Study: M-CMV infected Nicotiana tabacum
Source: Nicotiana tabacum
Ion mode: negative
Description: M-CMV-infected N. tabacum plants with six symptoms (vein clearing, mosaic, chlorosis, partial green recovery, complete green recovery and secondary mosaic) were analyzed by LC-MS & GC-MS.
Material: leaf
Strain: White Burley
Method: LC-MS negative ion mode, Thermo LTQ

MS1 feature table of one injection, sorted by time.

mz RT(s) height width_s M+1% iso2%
516.2 44 1.7e3 5 - -
476.9 44 1.7e3 6 - -
352.1 44 1.5e3 3 - -
493.0 44 1.5e3 6 - -
444.9 44 1.5e3 3 - -
534.9 44 1.5e3 6 - -
534.0 44 1.4e3 4 - -
531.8 44 1.4e3 3 - -
522.1 44 1.4e3 5 - -
495.0 44 1.3e3 8 - -
599.0 44 1.3e3 4 - -
603.6 44 1.2e3 3 - -
474.9 44 1.1e3 5 - -
637.8 44 1.0e3 4 - -
314.1 44 9.7e2 6 - -
544.9 44 9.7e2 5 - -
592.8 44 9.5e2 3 - -
652.9 44 9.3e2 5 - -
496.0 44 8.8e2 6 - -
632.9 44 7.9e2 4 - -
588.0 44 7.8e2 3 - -
436.9 45 4.7e3 4 - -
189.0 45 2.9e3 7 - -
256.2 45 2.7e3 12 - -
498.5 45 2.5e3 3 - -
478.1 45 1.9e3 8 - -
534.6 45 1.8e3 4 - -
201.9 45 1.6e3 10 - -
296.1 45 1.5e3 4 - -
490.3 45 1.5e3 4 - -
290.1 45 1.5e3 3 - -
376.9 45 1.5e3 5 - -
313.0 45 1.5e3 6 - -
156.4 45 1.4e3 7 - -
483.9 45 1.4e3 5 - -
198.1 45 1.3e3 6 - -
574.8 45 1.3e3 6 - -
492.2 45 1.2e3 5 - -
554.9 45 1.1e3 5 - -
458.9 45 1.1e3 4 - -
